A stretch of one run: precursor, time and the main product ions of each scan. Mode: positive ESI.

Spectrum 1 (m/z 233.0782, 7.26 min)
> 20 %: m/z 233.080
5–20 %: m/z 87.040 97.096 159.019 170.070 172.125 173.108 180.018 188.033 190.097

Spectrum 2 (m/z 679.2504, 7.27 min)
> 20 %: m/z 337.105 365.134
5–20 %: m/z 338.108 366.140 367.138 677.466
≤ 5 %: m/z 177.116 327.982 337.148 366.189

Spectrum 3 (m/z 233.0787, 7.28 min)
> 20 %: m/z 172.093 173.102 233.080
5–20 %: m/z 87.046 150.126 157.036 162.987 168.954 186.121 218.074

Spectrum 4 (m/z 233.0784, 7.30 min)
> 20 %: m/z 118.150 130.088 144.033 172.099 173.088 191.090 197.011 197.131 209.065 233.081

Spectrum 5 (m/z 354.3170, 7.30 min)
> 20 %: m/z 153.161 224.247 236.957 285.911 313.292 331.306 338.343 352.328 354.320
5–20 %: m/z 77.006

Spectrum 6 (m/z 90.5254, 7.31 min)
> 20 %: m/z 79.018 88.022 88.523 90.526
≤ 5 %: m/z 80.462

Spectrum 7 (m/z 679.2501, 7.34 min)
> 20 %: m/z 337.105 365.136 366.141
5–20 %: m/z 337.163 338.108 367.147 677.475
≤ 5 %: m/z 351.248 362.303 537.217

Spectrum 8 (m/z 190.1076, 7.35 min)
> 20 %: m/z 87.044 101.063 130.088 131.970 132.956 147.043 150.089 172.955 174.113 190.104

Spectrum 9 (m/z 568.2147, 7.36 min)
> 20 %: m/z 172.088 229.079 254.099 255.107 337.105 338.110 371.228 447.204 507.255 549.419

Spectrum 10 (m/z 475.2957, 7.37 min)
> 20 %: m/z 251.045 307.112 363.173 364.173 419.237 475.294
5–20 %: m/z 171.078 191.121 242.161 365.132

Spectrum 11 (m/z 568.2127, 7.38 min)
> 20 %: m/z 335.182 337.103 338.108
5–20 %: m/z 175.132 183.077 354.235 365.139 435.688 460.235 528.986

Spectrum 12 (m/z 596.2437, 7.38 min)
> 20 %: m/z 191.140 235.170 265.273 267.158 269.127 335.896 365.138 366.141 405.355 426.975

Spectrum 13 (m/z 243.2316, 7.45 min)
> 20 %: m/z 85.068 114.136 135.997 137.129 145.094 157.124 172.979 217.133 225.157 226.986

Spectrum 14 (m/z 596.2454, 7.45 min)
> 20 %: m/z 254.103 281.144 365.140 367.141 376.314
5–20 %: m/z 217.101 283.101 338.097 366.133 531.133

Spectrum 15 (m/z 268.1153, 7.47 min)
> 20 %: m/z 172.097 186.112 268.116
5–20 %: m/z 133.101 158.160 165.077 167.104 185.132 221.156 249.153

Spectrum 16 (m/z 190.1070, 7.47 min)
> 20 %: m/z 130.087 172.109 180.060 190.110
5–20 %: m/z 125.091 167.971 178.992

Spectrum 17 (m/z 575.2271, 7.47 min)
> 20 %: m/z 108.083 206.145 258.133 261.102 287.119 311.200 313.202 337.107 365.139 561.357

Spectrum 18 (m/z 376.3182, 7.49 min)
> 20 %: m/z 376.319
5–20 %: m/z 107.056 150.062 177.055 195.127 208.071 228.063 246.150 286.150 333.165

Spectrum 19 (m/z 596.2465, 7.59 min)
> 20 %: m/z 135.004 172.093 254.108 281.130 337.107 355.190 365.137 366.138 367.156 411.370

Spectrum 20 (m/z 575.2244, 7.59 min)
> 20 %: m/z 149.058 260.871 261.105 302.216 337.106 340.334 365.131 366.138 388.173 541.164

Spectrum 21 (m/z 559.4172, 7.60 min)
> 20 %: m/z 317.021 365.134 559.420
5–20 %: m/z 157.064 172.091 217.083 226.947 247.146 284.296 332.152

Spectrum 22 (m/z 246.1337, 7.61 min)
> 20 %: m/z 91.043 124.089 132.981 172.096 193.125 203.143 221.148 223.130 233.159 246.132

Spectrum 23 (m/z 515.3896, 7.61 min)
> 20 %: m/z 515.387
5–20 %: m/z 143.063 173.104 200.867 281.081 332.219 345.770 359.874 364.175 365.136

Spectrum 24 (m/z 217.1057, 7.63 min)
> 20 %: m/z 101.057 105.033 137.073 146.083 158.082 176.110 199.118 201.045 211.102 217.104

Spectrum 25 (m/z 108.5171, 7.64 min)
> 20 %: m/z 106.996

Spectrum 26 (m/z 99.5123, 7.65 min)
> 20 %: m/z 88.007 88.024

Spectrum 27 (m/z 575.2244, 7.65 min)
> 20 %: m/z 261.115 262.115 337.104 338.110 365.134
5–20 %: m/z 142.956 173.096 205.040 233.077 235.146

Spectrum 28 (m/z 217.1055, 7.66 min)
> 20 %: m/z 89.029 111.116 135.932 155.013 158.084 175.101 192.967 195.052 195.080 217.104

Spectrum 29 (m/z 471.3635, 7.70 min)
> 20 %: m/z 471.366
5–20 %: m/z 116.085 135.007 251.041 281.144 383.237 407.978 415.149 469.380 469.451

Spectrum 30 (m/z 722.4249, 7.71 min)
> 20 %: m/z 337.105 338.108
5–20 %: m/z 206.146 221.176 251.097 311.260 319.237 379.092 408.315 705.547

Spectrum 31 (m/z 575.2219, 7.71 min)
> 20 %: m/z 191.111 205.108 233.074 245.159 261.113 295.186 337.106 338.104 365.133 390.185

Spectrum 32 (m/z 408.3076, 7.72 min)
> 20 %: m/z 81.017 122.057 178.120 207.152 221.174 222.177 250.177 266.172 362.307 376.319

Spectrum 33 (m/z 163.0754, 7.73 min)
> 20 %: m/z 105.033 123.063 163.079

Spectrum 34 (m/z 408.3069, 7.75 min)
> 20 %: m/z 206.152 221.174 249.202 250.179 266.174 278.206 362.307
5–20 %: m/z 109.127 222.179 251.182

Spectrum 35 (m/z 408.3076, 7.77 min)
> 20 %: m/z 164.104 221.175 250.178 266.173
5–20 %: m/z 81.018 150.089 192.138 222.181 362.299 406.295

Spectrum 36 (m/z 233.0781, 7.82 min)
> 20 %: m/z 172.097 173.099 191.087 233.079
5–20 %: m/z 120.083 126.071 188.109 197.059 201.047 216.155

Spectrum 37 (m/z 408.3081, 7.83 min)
> 20 %: m/z 81.018 221.176 222.180 250.180 266.170 362.305 406.328
5–20 %: m/z 251.186 360.322 408.314

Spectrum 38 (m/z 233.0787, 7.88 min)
> 20 %: m/z 87.043 121.079 125.084 172.097 173.099 178.083 190.124 193.074 212.091 217.165

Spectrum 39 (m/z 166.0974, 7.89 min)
> 20 %: m/z 124.087 125.089 155.979 166.096
5–20 %: m/z 108.021 125.074 125.882 125.906 126.083 148.084

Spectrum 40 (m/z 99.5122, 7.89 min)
> 20 %: m/z 89.764 89.997 99.512

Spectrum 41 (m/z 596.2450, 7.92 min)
> 20 %: m/z 365.135
5–20 %: m/z 172.096 254.101 255.098 258.190 282.954 337.103 364.912 366.144 390.975

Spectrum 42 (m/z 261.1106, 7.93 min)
> 20 %: m/z 261.112
5–20 %: m/z 80.951 123.116 175.114 214.059 216.126 222.059 225.145 228.757 231.139

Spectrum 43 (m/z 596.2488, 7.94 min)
> 20 %: m/z 213.112 254.097 282.219 337.105 365.136 366.147 384.215 593.265
5–20 %: m/z 283.146 367.128

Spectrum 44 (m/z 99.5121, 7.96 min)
> 20 %: m/z 97.008

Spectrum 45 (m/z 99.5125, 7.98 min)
> 20 %: m/z 88.998 97.011

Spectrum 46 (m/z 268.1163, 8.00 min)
> 20 %: m/z 87.045 95.088 160.116 172.096 173.096 186.112 186.136 225.124 252.112 268.115

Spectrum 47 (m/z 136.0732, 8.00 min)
> 20 %: m/z 94.062 117.956 136.075
5–20 %: m/z 109.075

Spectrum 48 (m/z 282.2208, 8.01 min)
> 20 %: m/z 83.085 101.068 108.994 125.145 150.028 187.006 258.983 282.220
5–20 %: m/z 153.137 172.109

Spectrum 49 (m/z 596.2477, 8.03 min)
> 20 %: m/z 172.100 214.915 254.104 365.135 366.138 368.365
5–20 %: m/z 133.087 283.153 333.289 407.319

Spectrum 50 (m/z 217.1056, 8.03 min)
> 20 %: m/z 86.095 158.088 182.137 186.944 198.121 217.104
5–20 %: m/z 159.084 160.086 175.090 200.082

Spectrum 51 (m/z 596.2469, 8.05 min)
> 20 %: m/z 365.135
5–20 %: m/z 189.161 268.052 273.138 301.229 315.225 364.981 366.135 405.124 486.244

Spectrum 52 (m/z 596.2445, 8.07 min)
> 20 %: m/z 365.135
5–20 %: m/z 207.043 254.108 309.235 329.232 340.019 363.254 366.141 433.152 508.076

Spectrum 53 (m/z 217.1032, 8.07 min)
> 20 %: m/z 117.003 135.925 145.075 153.930 161.076 201.115 217.105
5–20 %: m/z 158.077 175.082 199.169

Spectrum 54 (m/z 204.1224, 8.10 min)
> 20 %: m/z 98.877 105.033 144.106 164.085 173.109 176.091 180.023 187.104 188.090 204.124

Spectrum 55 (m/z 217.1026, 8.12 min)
> 20 %: m/z 144.095 158.082 217.104
5–20 %: m/z 87.046 138.090 156.892 176.955 198.197 199.071

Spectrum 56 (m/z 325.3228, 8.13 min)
> 20 %: m/z 103.072 123.041 183.109 203.117 211.079 222.124 282.339 283.175 285.276 325.323

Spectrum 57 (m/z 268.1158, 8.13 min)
> 20 %: m/z 172.096 268.115
5–20 %: m/z 85.103 85.116 101.059 163.170 186.116 191.178 208.096 236.144

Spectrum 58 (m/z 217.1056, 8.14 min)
> 20 %: m/z 109.073 158.087 162.072 172.095 174.105 175.101 176.070 178.078 200.065 217.106

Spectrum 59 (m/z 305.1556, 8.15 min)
> 20 %: m/z 80.953 101.060 113.135 171.015 251.163 263.202 265.221 269.278 283.101 305.157

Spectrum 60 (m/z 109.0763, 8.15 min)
> 20 %: m/z 98.509 109.075

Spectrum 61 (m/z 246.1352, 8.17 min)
> 20 %: m/z 87.040 89.083 124.106 162.102 172.099 185.067 186.111 189.106 203.145 246.134

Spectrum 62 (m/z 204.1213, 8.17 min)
> 20 %: m/z 87.043 111.042 144.116 162.903 177.116 187.082 204.124

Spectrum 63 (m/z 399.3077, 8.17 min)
> 20 %: m/z 109.100 215.130 309.190 355.246 381.387 399.309
5–20 %: m/z 154.155 254.098 379.219 397.186

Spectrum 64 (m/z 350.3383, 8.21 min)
> 20 %: m/z 95.086 115.061 252.225 264.115 291.105 309.123 309.329 321.333 332.163 333.296

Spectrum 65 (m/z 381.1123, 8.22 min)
> 20 %: m/z 105.033 150.092 209.908 254.108 268.117 304.259 310.310 363.326 379.200 381.109

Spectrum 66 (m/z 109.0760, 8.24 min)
> 20 %: m/z 93.052 109.076
5–20 %: m/z 98.019

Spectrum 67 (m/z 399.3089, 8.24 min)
> 20 %: m/z 115.963 167.078 175.011 177.000 201.025 230.085 252.112 254.100 397.337 399.310

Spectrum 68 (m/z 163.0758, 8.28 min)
> 20 %: m/z 105.032 122.087 139.155 163.078
5–20 %: m/z 99.969 117.962 143.956

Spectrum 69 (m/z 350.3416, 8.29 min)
> 20 %: m/z 127.145 151.107 168.136 282.182 283.151 304.249 309.057 332.139 333.205 350.342

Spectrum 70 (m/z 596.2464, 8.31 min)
> 20 %: m/z 172.097 254.097 336.024 337.115 341.241 365.137 366.146 446.860 594.210
5–20 %: m/z 205.105

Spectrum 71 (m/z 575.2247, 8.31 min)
> 20 %: m/z 161.139 181.126 261.116 288.216 337.105 338.057 365.138 517.300 572.525 573.454

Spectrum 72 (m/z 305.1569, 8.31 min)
> 20 %: m/z 174.089 175.145 184.886 189.057 192.139 220.067 286.292 288.057 303.148 305.158

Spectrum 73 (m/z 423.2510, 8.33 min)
> 20 %: m/z 116.968 128.986 158.997 172.960 179.143 341.194 365.134 366.155 378.224 421.231

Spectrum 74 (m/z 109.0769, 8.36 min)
> 20 %: m/z 82.064 109.076

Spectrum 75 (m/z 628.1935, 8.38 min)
> 20 %: m/z 225.048 266.994 281.047 299.060 341.017 355.070 359.026 371.103 372.107 445.130

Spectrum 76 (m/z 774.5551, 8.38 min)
> 20 %: m/z 115.112 173.153 184.888 214.161 255.174 272.202 330.233 358.996 501.348 603.404

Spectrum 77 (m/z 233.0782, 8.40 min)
> 20 %: m/z 172.098 173.099 233.078
5–20 %: m/z 86.093 88.052 190.136 190.898 197.128 206.099 229.060

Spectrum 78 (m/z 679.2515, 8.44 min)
> 20 %: m/z 337.104 365.136
5–20 %: m/z 338.108 366.139
≤ 5 %: m/z 243.094 308.116 339.117 365.190 367.144 676.463

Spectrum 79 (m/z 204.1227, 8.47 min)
> 20 %: m/z 101.061 144.088 148.093 162.099 162.905 170.091 188.108 204.121
5–20 %: m/z 175.801 176.934

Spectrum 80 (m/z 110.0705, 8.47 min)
> 20 %: m/z 88.005 100.011 110.071
5–20 %: m/z 97.033

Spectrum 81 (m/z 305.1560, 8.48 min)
> 20 %: m/z 94.090 162.908 167.050 249.141 257.284 260.152 264.218 286.271 303.185 305.155

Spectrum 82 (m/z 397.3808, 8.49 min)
> 20 %: m/z 133.103 149.129 161.131 162.132 175.146 190.898 204.172 247.239 259.137 337.101

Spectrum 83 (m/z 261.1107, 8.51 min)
> 20 %: m/z 261.111
5–20 %: m/z 101.057 134.080 178.126 186.116 200.127 201.189 205.153 220.108 230.879

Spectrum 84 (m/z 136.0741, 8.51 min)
> 20 %: m/z 95.055 136.074

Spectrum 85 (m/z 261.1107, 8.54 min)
> 20 %: m/z 261.110
5–20 %: m/z 87.046 107.858 109.079 163.108 172.098 176.120 188.084 208.177 258.983

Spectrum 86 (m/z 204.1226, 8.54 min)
> 20 %: m/z 101.062 130.089 144.107 161.104 162.102 171.075 176.070 185.081 187.099 204.123

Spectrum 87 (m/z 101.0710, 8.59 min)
> 20 %: m/z 100.081 101.072

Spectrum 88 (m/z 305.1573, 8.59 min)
> 20 %: m/z 303.138 305.156
5–20 %: m/z 101.060 113.056 191.107 194.117 210.118 235.796 238.070 260.124

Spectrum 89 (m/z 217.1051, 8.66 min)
> 20 %: m/z 107.058 107.965 152.952 194.164 202.075 217.105
5–20 %: m/z 95.059 139.145 158.082 184.057

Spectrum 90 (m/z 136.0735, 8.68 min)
> 20 %: m/z 135.039 136.074 136.110
5–20 %: m/z 135.088

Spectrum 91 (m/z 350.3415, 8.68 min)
> 20 %: m/z 151.146 167.066 188.909 195.052 209.131 215.072 225.085 231.060 265.118 350.345

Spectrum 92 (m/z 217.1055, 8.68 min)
> 20 %: m/z 112.078 158.081 177.114 203.105 217.105
5–20 %: m/z 172.091 173.123 194.020 199.124

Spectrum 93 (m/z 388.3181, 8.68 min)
> 20 %: m/z 90.020 107.965 149.025 155.131 236.239 301.122 342.311 371.244 386.291 388.321

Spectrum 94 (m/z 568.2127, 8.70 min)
> 20 %: m/z 158.077 172.093 254.099 337.105 338.109 379.347
5–20 %: m/z 173.162 230.145 252.124 398.154

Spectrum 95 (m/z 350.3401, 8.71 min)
> 20 %: m/z 350.339
5–20 %: m/z 83.027 140.148 171.116 250.121 261.099 292.324 293.270 329.153 333.296

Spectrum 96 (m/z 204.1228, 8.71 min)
> 20 %: m/z 101.062 114.099 119.062 130.084 135.990 145.099 164.110 179.985 196.131 204.121

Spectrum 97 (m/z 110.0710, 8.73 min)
> 20 %: m/z 94.063 110.071

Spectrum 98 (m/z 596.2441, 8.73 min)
> 20 %: m/z 172.093 255.113 281.131 365.137 366.135 377.228
5–20 %: m/z 165.013 165.115 363.879 478.336

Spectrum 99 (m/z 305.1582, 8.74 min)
> 20 %: m/z 305.157
5–20 %: m/z 151.036 214.921 220.122 234.908 238.069 247.155 261.983 268.202 303.216

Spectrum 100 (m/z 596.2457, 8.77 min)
> 20 %: m/z 254.103 365.134 366.139
5–20 %: m/z 251.141 252.134 281.141 337.102 359.923 387.362 402.762

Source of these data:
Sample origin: Homo sapiens
MS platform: maXis (Bruker Daltonics maXis series)
Preparation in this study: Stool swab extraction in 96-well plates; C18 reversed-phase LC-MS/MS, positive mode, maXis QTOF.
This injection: material: human stool
Project: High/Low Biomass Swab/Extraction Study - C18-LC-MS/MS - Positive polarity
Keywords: HighBiomass, LowBiomass
MassIVE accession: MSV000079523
